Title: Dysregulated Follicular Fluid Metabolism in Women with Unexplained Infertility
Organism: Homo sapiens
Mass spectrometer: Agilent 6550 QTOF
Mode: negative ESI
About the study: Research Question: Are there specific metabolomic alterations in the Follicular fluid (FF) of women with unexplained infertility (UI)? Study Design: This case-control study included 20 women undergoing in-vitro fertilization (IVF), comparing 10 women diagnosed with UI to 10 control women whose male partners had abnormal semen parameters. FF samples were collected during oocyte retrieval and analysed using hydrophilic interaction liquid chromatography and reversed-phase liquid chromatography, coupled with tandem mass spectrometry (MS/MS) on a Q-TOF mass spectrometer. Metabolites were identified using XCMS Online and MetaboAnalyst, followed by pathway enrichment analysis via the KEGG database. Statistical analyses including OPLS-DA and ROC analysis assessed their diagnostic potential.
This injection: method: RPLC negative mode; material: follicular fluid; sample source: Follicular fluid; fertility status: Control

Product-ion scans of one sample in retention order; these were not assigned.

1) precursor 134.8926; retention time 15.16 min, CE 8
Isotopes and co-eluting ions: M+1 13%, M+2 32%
peaks = [(100.9218, 18), (101.9204, 19), (107.9887, 4), (116.9896, 11), (117.0132, 8), (134.8931, 100)]

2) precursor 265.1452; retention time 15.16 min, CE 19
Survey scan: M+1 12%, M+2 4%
peaks = [(116.9899, 7), (117.9266, 13), (125.0407, 5), (129.0044, 5), (136.9909, 6), (140.9973, 4), (146.8650, 14), (147.0031, 9), (147.0140, 8), (148.8611, 15), (149.0136, 9), (154.9937, 12), (156.9851, 6), (160.9847, 5), (178.9901, 20), (179.0671, 4), (179.9923, 5), (182.9695, 4), (185.8668, 5), (187.8673, 7), (195.0041, 4), (197.9893, 4), (198.9803, 5), (202.9913, 5), (207.1319, 4), (216.9577, 6), (216.9875, 20), (217.9770, 4), (218.9832, 5), (229.0023, 5), (241.0008, 4), (244.9843, 15), (246.9768, 7), (247.0001, 6), (248.9868, 4), (265.1449, 100)]

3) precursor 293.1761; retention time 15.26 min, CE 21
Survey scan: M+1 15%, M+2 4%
peaks = [(116.9935, 7), (136.0876, 8), (142.9895, 8), (146.0736, 7), (152.9935, 7), (156.9885, 8), (158.9894, 8), (160.9891, 10), (162.9969, 10), (165.9987, 9), (178.9915, 13), (183.0072, 6), (184.0219, 12), (188.9846, 9), (190.9895, 10), (193.1591, 7), (194.1617, 7), (202.9891, 7), (204.9785, 8), (216.9868, 12), (228.9463, 8), (228.9857, 21), (230.9895, 8), (234.9768, 12), (236.9969, 9), (244.9811, 19), (246.9771, 8), (246.9945, 6), (249.1791, 7), (252.9326, 8), (252.9825, 14), (252.9972, 12), (254.9883, 25), (256.9823, 10), (266.9836, 20), (293.1753, 100)]

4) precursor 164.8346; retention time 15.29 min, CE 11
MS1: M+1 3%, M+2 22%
peaks = [(114.9789, 29), (116.9882, 24), (119.0105, 16), (120.9340, 31), (144.9904, 36), (164.8336, 100)]

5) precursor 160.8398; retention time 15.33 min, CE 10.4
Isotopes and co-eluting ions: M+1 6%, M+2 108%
peaks = [(104.0350, 12), (114.9981, 26), (118.0318, 10), (118.0400, 2), (120.9931, 27), (142.9902, 6), (160.8417, 100)]

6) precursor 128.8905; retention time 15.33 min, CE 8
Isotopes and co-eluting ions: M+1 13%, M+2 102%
peaks = [(100.9326, 8), (128.8909, 100)]

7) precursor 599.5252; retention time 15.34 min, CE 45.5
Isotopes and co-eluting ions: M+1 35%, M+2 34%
peaks = [(124.9883, 47), (125.0996, 60), (144.8649, 72), (152.1071, 41), (163.0013, 56), (174.8277, 69), (218.9732, 38), (220.9840, 36), (241.2080, 42), (255.2176, 41), (258.7505, 36), (299.0043, 49), (309.0092, 41), (325.0149, 38), (326.9791, 100), (328.9998, 41), (334.9827, 36), (338.9825, 36), (343.9976, 41), (362.9880, 53), (364.9809, 48), (366.9951, 54), (375.9788, 37), (376.9516, 46), (378.9962, 37), (379.0284, 38), (384.9991, 71), (390.9696, 43), (396.9989, 37), (412.9830, 48), (416.9755, 44), (421.9852, 44), (462.9966, 50), (472.9843, 55), (475.9348, 50), (596.7622, 54)]

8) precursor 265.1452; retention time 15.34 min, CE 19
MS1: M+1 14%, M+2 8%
peaks = [(116.9938, 16), (117.0127, 5), (118.9914, 5), (121.0235, 9), (136.8649, 11), (146.8627, 31), (146.9858, 13), (147.0049, 7), (148.8610, 7), (150.8585, 4), (150.8853, 4), (150.9968, 4), (151.0394, 4), (152.8550, 4), (163.9986, 4), (168.9902, 6), (170.8739, 4), (178.9921, 8), (179.0252, 4), (182.9814, 5), (184.9914, 5), (185.8733, 5), (192.9806, 5), (198.9850, 5), (209.9735, 6), (214.9927, 4), (216.9855, 24), (217.9744, 4), (234.9613, 4), (240.9539, 5), (244.9980, 7), (246.9874, 13), (247.0338, 4), (248.9955, 8), (250.7980, 5), (265.1439, 100)]

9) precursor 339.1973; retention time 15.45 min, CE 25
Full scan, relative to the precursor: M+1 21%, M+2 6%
peaks = [(119.0500, 5), (119.9935, 4), (128.9928, 5), (136.9912, 4), (154.9895, 3), (160.0222, 4), (164.8391, 6), (169.0083, 4), (183.0107, 53), (184.0150, 15), (185.0082, 4), (192.9865, 4), (194.0146, 4), (202.9742, 4), (206.9876, 3), (212.9856, 3), (216.9651, 5), (216.9888, 15), (220.9814, 6), (226.0575, 3), (228.9886, 4), (230.9864, 6), (236.9920, 5), (252.9845, 4), (254.9841, 19), (278.9836, 8), (280.9810, 6), (281.0033, 4), (290.9867, 8), (293.0034, 5), (298.9751, 5), (298.9951, 4), (300.9882, 9), (302.9880, 7), (322.9691, 4), (339.1968, 100)]

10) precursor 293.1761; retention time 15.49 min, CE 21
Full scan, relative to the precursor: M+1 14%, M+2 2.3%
peaks = [(113.0039, 6), (118.9886, 8), (129.0138, 8), (130.9917, 10), (132.9821, 5), (140.9894, 9), (146.9639, 6), (151.0057, 5), (166.9958, 8), (167.9616, 5), (178.9888, 8), (182.9790, 5), (183.0100, 11), (184.9957, 5), (190.9890, 12), (193.1560, 13), (201.9826, 5), (206.9884, 12), (210.9985, 8), (212.9853, 5), (216.9882, 9), (228.9890, 13), (230.9839, 11), (234.9957, 11), (236.0942, 6), (244.9854, 8), (248.9929, 14), (251.9746, 5), (252.9909, 6), (254.9905, 8), (256.9765, 5), (266.9873, 11), (268.9774, 6), (274.9955, 13), (276.9896, 6), (293.1749, 100)]

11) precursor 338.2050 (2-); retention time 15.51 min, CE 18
peaks = [(116.9963, 27), (136.9140, 11), (140.9936, 10), (146.8629, 22), (147.7992, 13), (158.9859, 11), (164.9951, 19), (166.9847, 10), (170.9827, 12), (183.0106, 62), (185.0060, 10), (189.0290, 11), (212.9771, 11), (214.9937, 16), (216.9881, 35), (220.9820, 10), (236.9914, 37), (240.9876, 13), (244.9763, 13), (254.9837, 33), (270.9841, 13), (278.9820, 50), (280.9824, 19), (290.9842, 27), (298.9924, 33), (299.9866, 10), (300.9878, 21), (301.0065, 15), (317.9913, 14), (318.9819, 38), (320.9843, 31), (338.2049, 16), (340.2000, 100), (340.9416, 19), (340.9826, 70), (341.1937, 39)]

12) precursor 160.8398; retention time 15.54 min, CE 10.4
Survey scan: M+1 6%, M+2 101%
peaks = [(118.0183, 9), (142.9903, 32), (143.8564, 14), (160.8406, 100)]

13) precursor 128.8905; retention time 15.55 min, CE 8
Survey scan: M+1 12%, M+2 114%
peaks = [(128.2859, 5), (128.8910, 100), (128.9921, 23)]

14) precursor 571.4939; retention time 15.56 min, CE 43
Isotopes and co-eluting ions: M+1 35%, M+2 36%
peaks = [(101.0557, 54), (143.0307, 71), (144.8708, 50), (145.0472, 55), (152.8789, 49), (162.8412, 51), (184.9768, 54), (204.9829, 86), (226.9949, 100), (228.9882, 56), (236.9877, 62), (266.9821, 69), (268.9764, 50), (269.9884, 75), (293.9922, 69), (294.9500, 56), (303.9980, 48), (306.9775, 48), (310.9891, 45), (314.9821, 57), (330.9973, 56), (344.7612, 54), (348.0185, 54), (369.9550, 85), (369.9873, 59), (378.9808, 47), (388.9693, 51), (389.0091, 51), (389.9402, 54), (395.9862, 44), (400.9705, 49), (408.9920, 46), (412.9961, 51), (417.9573, 48), (424.9782, 51), (464.9550, 55)]

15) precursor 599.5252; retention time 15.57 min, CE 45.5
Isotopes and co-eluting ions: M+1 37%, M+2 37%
peaks = [(125.0933, 52), (127.0584, 50), (128.8679, 47), (146.8395, 48), (166.9918, 53), (184.9772, 40), (186.9755, 44), (190.9920, 60), (216.9879, 44), (221.1147, 73), (233.0036, 42), (237.0353, 57), (265.0279, 64), (266.9902, 46), (270.9964, 58), (290.9857, 45), (296.0857, 48), (303.9862, 65), (309.0034, 79), (311.1672, 79), (312.7848, 43), (316.9808, 40), (317.9592, 39), (321.9821, 45), (340.9829, 73), (352.9610, 72), (364.9813, 56), (372.9937, 52), (376.9769, 100), (392.9513, 54), (396.9673, 44), (398.9888, 44), (410.9819, 50), (424.9877, 42), (452.9874, 44), (453.9742, 38)]

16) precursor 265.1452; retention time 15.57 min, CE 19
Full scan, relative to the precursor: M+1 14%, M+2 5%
peaks = [(112.9142, 11), (113.9191, 9), (113.9897, 7), (116.9939, 30), (119.0066, 9), (121.0278, 12), (130.0352, 11), (132.9885, 8), (146.8644, 20), (147.0090, 8), (148.8619, 14), (150.8596, 8), (151.0360, 7), (170.8878, 9), (174.9948, 5), (176.9921, 7), (178.9883, 7), (179.0579, 10), (180.9877, 11), (203.8287, 10), (204.9876, 6), (208.8411, 6), (216.9888, 30), (219.9891, 5), (220.0149, 8), (222.0755, 6), (226.9903, 12), (228.9892, 16), (229.0092, 6), (237.0351, 7), (244.9714, 18), (245.9795, 6), (247.0018, 17), (248.9785, 5), (248.9938, 14), (265.1446, 100)]

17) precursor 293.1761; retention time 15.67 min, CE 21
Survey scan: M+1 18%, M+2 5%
peaks = [(116.9959, 6), (128.8899, 8), (128.9927, 8), (136.0836, 5), (160.9815, 10), (161.0334, 6), (164.9947, 8), (168.8633, 5), (174.9978, 7), (176.9068, 6), (178.9937, 14), (188.9910, 9), (191.0254, 10), (193.1601, 10), (194.1519, 9), (206.9814, 6), (208.9802, 7), (211.0390, 7), (212.9960, 5), (215.0085, 5), (216.9928, 15), (221.1524, 8), (222.1636, 6), (226.9900, 10), (228.9892, 23), (230.9850, 17), (244.9831, 13), (248.9980, 11), (254.9832, 16), (255.0000, 14), (256.9842, 19), (266.9804, 21), (272.9829, 5), (275.1622, 5), (276.9878, 9), (293.1770, 100)]

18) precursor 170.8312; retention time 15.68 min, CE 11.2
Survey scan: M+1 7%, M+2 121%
peaks = [(102.9963, 5), (104.9944, 100), (107.0077, 4), (120.9882, 43), (128.0703, 8), (128.9935, 37), (131.0809, 21), (133.8969, 4), (134.8676, 4), (142.9892, 24), (143.0064, 16), (152.9853, 23), (170.8308, 56)]

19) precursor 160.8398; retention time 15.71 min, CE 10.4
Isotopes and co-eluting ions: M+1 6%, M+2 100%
peaks = [(116.9229, 15), (119.0294, 4), (140.9941, 10), (142.9889, 14), (160.8395, 100)]

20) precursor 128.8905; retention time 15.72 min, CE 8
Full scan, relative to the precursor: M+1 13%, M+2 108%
peaks = [(128.8623, 7), (128.8906, 100), (128.9923, 11), (129.0165, 1)]

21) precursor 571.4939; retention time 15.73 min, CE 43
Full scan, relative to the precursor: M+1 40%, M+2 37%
peaks = [(130.9911, 40), (144.8668, 100), (146.8627, 59), (150.8864, 63), (186.9991, 26), (208.8452, 39), (215.0082, 33), (216.9781, 26), (220.9976, 36), (242.9867, 32), (255.2343, 31), (264.9894, 27), (294.0513, 28), (294.9809, 38), (296.9892, 28), (301.9987, 30), (303.9798, 26), (308.9793, 39), (309.1252, 29), (316.9742, 42), (322.9869, 40), (326.9895, 26), (328.9759, 31), (330.9965, 39), (344.9871, 25), (347.9865, 32), (348.9786, 36), (350.9950, 33), (352.9740, 38), (359.9665, 34), (378.9759, 40), (390.9885, 33), (402.9767, 31), (431.9833, 40), (445.9807, 28), (453.0118, 25)]

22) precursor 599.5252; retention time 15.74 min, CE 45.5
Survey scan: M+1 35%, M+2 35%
peaks = [(100.9280, 44), (112.0755, 57), (125.0953, 69), (130.9935, 90), (146.8668, 51), (155.0246, 56), (160.8402, 47), (185.0051, 66), (187.0952, 66), (200.9990, 50), (221.1186, 47), (231.0068, 67), (233.0012, 50), (242.9378, 63), (264.9868, 47), (266.9816, 43), (297.1644, 46), (308.9725, 43), (311.1558, 47), (318.9794, 52), (323.9803, 58), (326.9814, 57), (334.9909, 72), (338.9725, 45), (340.9797, 78), (376.9772, 100), (384.9786, 62), (386.9860, 64), (396.9852, 47), (402.9756, 57), (406.9686, 59), (407.0103, 44), (428.9633, 45), (446.9539, 52), (456.0098, 47), (584.9269, 45)]

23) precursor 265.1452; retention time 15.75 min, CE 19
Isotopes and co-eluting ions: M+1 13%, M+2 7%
peaks = [(103.0163, 8), (114.9991, 13), (116.9945, 16), (120.9907, 13), (121.0277, 9), (130.9897, 14), (146.8596, 9), (147.0028, 10), (148.8598, 18), (150.8699, 8), (154.8702, 13), (169.9242, 12), (176.9954, 14), (178.9556, 12), (178.9839, 15), (180.9875, 8), (187.8727, 13), (191.9796, 9), (192.9853, 7), (197.0007, 7), (199.0194, 7), (205.0094, 10), (206.9843, 15), (216.9880, 40), (217.9846, 11), (218.9591, 15), (221.0042, 11), (221.0388, 7), (226.9915, 16), (228.9878, 10), (240.9857, 7), (244.9983, 8), (247.0128, 11), (248.9911, 10), (251.9843, 8), (265.1427, 100)]

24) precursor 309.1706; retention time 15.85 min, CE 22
peaks = [(108.9903, 9), (110.9872, 5), (116.9932, 8), (128.9965, 6), (144.8675, 11), (149.0949, 18), (166.9940, 7), (178.9934, 5), (183.0107, 100), (184.0174, 22), (188.9959, 5), (196.8691, 5), (197.0121, 6), (198.0234, 6), (202.9668, 5), (204.9851, 17), (206.9685, 5), (206.9891, 8), (216.9827, 5), (222.9812, 9), (222.9965, 6), (240.9882, 19), (241.9932, 5), (242.9838, 8), (244.9866, 7), (250.9928, 10), (252.9898, 5), (260.9962, 8), (264.9842, 6), (268.9817, 14), (270.9854, 5), (271.9927, 5), (288.9886, 9), (290.9853, 23), (292.9830, 9), (309.1700, 28)]

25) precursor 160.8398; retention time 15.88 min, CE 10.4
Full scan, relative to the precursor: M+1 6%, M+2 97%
peaks = [(118.0060, 11), (118.0211, 4), (142.9723, 9), (160.8390, 100)]

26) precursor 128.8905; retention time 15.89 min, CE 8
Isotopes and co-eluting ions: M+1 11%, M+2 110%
peaks = [(128.8886, 100)]

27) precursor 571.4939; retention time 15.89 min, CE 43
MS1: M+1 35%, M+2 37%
peaks = [(116.9743, 28), (144.8662, 30), (145.0396, 40), (146.8656, 100), (152.9949, 28), (162.9790, 27), (164.9816, 39), (200.9976, 27), (205.1475, 32), (224.0516, 33), (231.0172, 30), (237.0032, 26), (296.9545, 29), (296.9941, 45), (302.9846, 33), (304.9947, 27), (317.0043, 56), (322.9847, 31), (330.9934, 35), (344.9556, 28), (363.0152, 28), (370.9938, 30), (372.9936, 34), (376.9271, 30), (376.9815, 39), (378.9735, 40), (382.0049, 28), (382.9873, 33), (385.0196, 44), (411.0243, 28), (416.9841, 47), (426.9804, 36), (438.9767, 28), (464.9683, 30), (496.9839, 30), (531.9729, 27)]

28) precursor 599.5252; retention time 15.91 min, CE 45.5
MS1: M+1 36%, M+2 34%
peaks = [(144.8559, 51), (144.8681, 52), (152.9994, 100), (187.0992, 38), (208.8320, 37), (208.8445, 37), (230.9794, 56), (247.9825, 38), (249.9988, 39), (271.0086, 44), (291.0208, 34), (292.9844, 56), (294.9544, 39), (312.9889, 48), (316.9966, 43), (340.9952, 39), (344.9959, 36), (348.9884, 71), (350.9811, 57), (351.0082, 41), (361.0004, 43), (376.9830, 61), (387.9820, 39), (388.9731, 67), (392.9796, 71), (393.9810, 44), (396.9876, 73), (402.9550, 49), (402.9748, 57), (404.9759, 63), (415.9746, 56), (426.9734, 36), (434.9774, 48), (442.9944, 59), (466.9904, 57), (540.9659, 47)]

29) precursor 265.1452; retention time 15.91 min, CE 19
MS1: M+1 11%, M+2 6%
peaks = [(116.9970, 7), (120.0188, 7), (121.0269, 11), (122.8704, 16), (130.9902, 13), (132.9863, 7), (133.0264, 8), (138.9916, 9), (140.9914, 6), (146.8637, 14), (147.0086, 6), (148.8610, 13), (149.0008, 5), (150.8544, 10), (150.8839, 10), (154.9862, 6), (164.0034, 5), (173.0019, 10), (179.0158, 5), (180.0761, 6), (183.0246, 6), (204.9569, 6), (204.9800, 16), (206.9878, 7), (207.0103, 5), (215.0254, 6), (216.9675, 6), (216.9883, 25), (226.0010, 6), (231.0654, 6), (238.9929, 6), (244.9814, 12), (244.9992, 6), (245.9844, 9), (248.9930, 5), (265.1439, 100)]

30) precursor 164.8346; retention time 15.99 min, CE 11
peaks = [(104.9936, 20), (114.9902, 24), (116.9947, 21), (117.9908, 19), (121.8767, 9), (125.0156, 32), (128.9896, 24), (129.8682, 30), (146.9652, 11), (164.8328, 100)]
